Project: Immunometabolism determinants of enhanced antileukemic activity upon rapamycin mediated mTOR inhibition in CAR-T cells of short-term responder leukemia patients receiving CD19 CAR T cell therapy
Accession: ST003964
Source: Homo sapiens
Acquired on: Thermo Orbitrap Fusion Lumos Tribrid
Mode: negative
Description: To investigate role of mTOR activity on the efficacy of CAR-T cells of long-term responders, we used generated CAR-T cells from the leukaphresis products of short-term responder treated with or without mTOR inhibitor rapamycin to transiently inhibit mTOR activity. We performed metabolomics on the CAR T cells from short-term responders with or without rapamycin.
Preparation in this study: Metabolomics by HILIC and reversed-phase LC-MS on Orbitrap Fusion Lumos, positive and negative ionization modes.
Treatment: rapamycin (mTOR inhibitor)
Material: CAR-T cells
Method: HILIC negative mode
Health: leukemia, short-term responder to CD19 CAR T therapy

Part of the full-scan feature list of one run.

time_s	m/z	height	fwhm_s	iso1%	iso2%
415	96.009	5.0e4	116	-	-
415	295.085	4.9e4	78	-	-
415	305.987	4.9e4	56	-	-
415	295.130	4.0e4	61	-	-
415	114.921	4.9e4	23	-	-
415	271.192	4.2e4	162	-	-
416	76.970	1.2e5	105	-	-
416	337.236	8.2e4	37	-	-
416	323.961	7.9e4	75	-	-
416	405.268	5.3e4	80	-	-
416	341.270	5.1e4	88	-	-
416	452.411	4.3e4	59	-	-
416	265.057	4.3e4	39	-	-
416	137.028	4.1e4	67	-	-
417	263.940	3.8e5	88	20	-
417	215.014	2.0e5	75	-	-
417	232.925	1.3e5	43	-	-
417	690.509	1.1e5	13	40	-
417	256.961	1.0e5	39	-	-
417	133.051	5.8e4	99	-	-
417	242.995	5.7e4	50	-	-
417	225.008	4.4e4	61	-	-
417	225.150	4.2e4	25	-	-
417	171.078	1.5e5	84	-	-
417	224.093	4.3e4	61	-	-
418	119.947	6.8e4	74	-	-
418	254.961	4.4e4	33	-	-
419	111.031	6.0e4	88	-	-
420	157.062	1.9e5	30	-	-
420	267.091	1.8e5	111	-	-
420	299.187	4.5e4	106	-	-
421	365.267	1.4e5	40	-	-
421	375.179	1.1e5	29	-	-
421	109.041	1.3e5	94	-	-
422	221.031	8.6e4	119	-	-
422	237.062	5.5e4	52	-	-
422	246.984	5.0e4	5	-	-
422	346.000	4.1e4	40	-	-
423	762.586	1.3e5	28	45	-
423	285.979	1.0e5	42	-	-
423	325.166	4.9e4	100	-	-
423	283.192	4.9e4	119	-	-
423	212.835	4.2e4	31	-	-
424	260.071	1.4e5	45	-	-
424	116.934	1.2e5	5	-	-
424	112.981	5.9e4	3	-	-
424	288.010	5.1e4	9	-	-
424	190.037	4.5e4	39	-	-
425	114.936	2.6e5	146	-	-
425	197.093	6.6e4	115	-	-
426	112.990	7.6e4	52	-	-
426	121.014	5.3e4	82	-	-
427	120.020	5.1e4	99	-	-
428	213.017	2.6e5	61	-	-
428	242.103	7.8e4	94	-	-
428	217.042	6.1e4	29	-	-
428	118.023	4.1e4	31	-	-
429	156.991	1.3e5	102	-	-
429	120.017	8.7e4	95	-	-
429	177.040	3.1e5	50	-	-
429	71.014	9.2e4	48	-	-
429	112.981	5.5e4	6	-	-
430	129.019	3.1e5	66	-	-
430	687.546	4.2e4	19	-	-
431	761.583	2.9e5	23	-	-
432	97.030	8.2e4	53	-	-
432	114.921	5.1e4	6	-	-
433	160.938	6.3e4	21	-	-
434	764.557	4.9e4	22	-	-
435	88.012	1.1e5	71	-	-
435	87.011	4.9e4	20	-	-
435	95.014	5.0e4	49	-	-
435	160.033	5.0e4	34	-	-
436	223.954	3.3e5	19	-	-
436	225.951	1.9e5	18	19	64
436	217.960	1.8e5	15	-	-
436	206.939	7.6e4	3	-	-
436	219.956	6.4e4	13	-	-
436	184.010	5.6e4	6	-	-
436	222.953	4.8e4	39	-	-
437	267.934	6.6e4	29	-	-
437	235.974	5.0e4	39	-	-
438	113.024	1.6e5	64	-	-
438	232.975	1.0e5	31	-	-
438	226.979	5.9e4	43	-	-
438	243.944	5.0e4	20	-	-
438	175.981	4.3e4	54	-	-
439	218.006	1.3e5	36	-	-
439	111.009	9.6e4	57	-	-
439	299.006	6.9e4	40	-	-
440	242.966	4.5e5	25	18	-
440	240.036	1.9e5	41	-	-
440	276.936	1.5e5	23	-	-
440	116.934	8.9e4	6	-	-
440	216.925	5.6e4	24	-	-
440	237.950	9.3e4	43	-	-
440	278.933	9.1e4	26	-	-
440	203.023	4.2e4	32	-	-
441	236.971	4.5e5	31	6	13
441	291.033	8.9e4	39	-	-
441	280.932	5.7e4	24	-	-
441	218.922	5.1e4	28	-	-
441	241.973	4.9e4	24	-	-
441	112.004	4.4e4	15	-	-
442	239.970	1.3e5	38	-	-
442	222.874	4.7e4	25	-	-
442	244.965	2.9e5	26	-	-
442	197.852	2.5e5	35	-	-
442	231.979	8.0e4	32	-	-
442	192.959	6.3e4	44	-	-
443	201.026	2.9e5	34	-	-
443	195.855	2.1e5	35	-	-
443	168.836	1.3e5	41	-	-
443	172.830	1.1e5	41	-	-
443	241.968	4.8e4	41	-	-
443	224.871	4.3e4	26	-	-
445	219.978	1.5e5	43	-	-
445	235.979	6.9e4	29	-	-
447	116.934	8.3e4	10	-	-
447	202.026	6.8e4	11	-	-
447	262.087	4.1e4	17	-	-
447	124.984	1.1e5	42	-	-
448	201.848	5.8e4	34	-	-
449	243.899	2.1e5	36	-	-
449	199.850	1.4e5	34	-	-
449	220.996	5.1e4	36	-	-
449	216.880	4.8e4	36	-	-
451	161.914	1.2e5	73	-	-
451	174.829	4.8e4	36	-	-
452	118.918	1.1e5	49	-	-
452	114.921	4.1e4	7	-	-
452	245.895	8.5e4	32	-	-
453	143.046	5.7e4	53	-	-
453	143.991	1.1e5	86	-	-
453	225.927	6.7e4	33	-	-
453	757.552	5.2e4	10	48	-
455	170.833	2.0e5	42	-	-
457	723.499	6.7e4	24	-	-
457	118.927	5.7e4	8	-	-
457	498.290	5.5e4	10	-	-
458	112.004	4.1e4	58	-	-
459	116.934	7.6e4	17	-	-
459	220.032	4.3e4	6	-	-
460	239.040	5.5e4	7	-	-
460	97.004	1.0e5	7	-	-
461	114.031	1.0e5	7	-	-
461	194.906	8.6e4	41	-	-
464	96.960	5.4e4	39	-	-
465	118.927	5.0e4	5	-	-
466	272.883	5.7e4	28	-	-
466	497.168	4.2e4	41	-	-
469	97.041	5.1e4	23	-	-
470	235.954	1.5e5	32	-	-
470	313.931	5.7e4	24	-	-
471	278.001	4.7e4	24	-	-
473	208.935	1.1e5	25	-	-
473	163.059	4.6e4	18	-	-
474	116.934	5.7e4	13	-	-
475	556.305	6.6e4	4	37	-
476	425.124	5.4e4	77	-	-
476	552.274	1.2e5	4	28	-
476	554.289	9.4e4	4	31	-
477	169.834	4.7e4	62	-	-
477	167.837	4.0e4	60	-	-
477	528.273	2.8e5	4	28	-
479	207.086	1.9e5	5	10	-
479	506.289	4.8e4	4	-	-
479	764.602	7.9e4	4	24	-
482	151.026	2.2e5	5	-	-
482	789.614	5.8e4	3	51	-
483	193.070	2.0e5	6	10	-
483	83.025	1.0e5	17	-	-
484	687.545	1.4e5	4	46	-
484	737.538	8.9e4	5	50	38
484	759.567	7.4e4	4	44	-
485	764.557	1.5e5	5	45	-
485	747.567	6.9e4	4	41	-
486	733.551	1.0e5	4	41	-
487	248.080	1.1e5	6	35	-
487	497.168	1.6e5	5	27	-
487	555.221	5.4e4	5	-	-
489	243.899	7.0e4	16	-	-
489	219.978	9.0e4	22	-	-
489	116.934	5.6e4	3	-	-
490	199.850	6.1e4	21	-	-
490	197.852	1.2e5	21	-	-
490	225.927	5.2e4	20	-	-
491	146.966	3.6e5	22	-	-
491	195.855	1.0e5	21	-	-
491	119.947	7.1e4	21	-	-
491	174.829	4.4e4	22	-	-
492	124.984	5.7e4	22	-	-
492	192.959	5.4e4	23	-	-
492	492.346	4.7e4	5	-	-
493	209.969	4.2e4	9	-	-
496	79.957	9.9e4	10	-	-
496	126.987	7.1e4	9	-	-
497	582.379	2.7e5	3	30	-
497	508.341	7.0e4	3	30	-
497	585.353	6.5e4	3	-	-
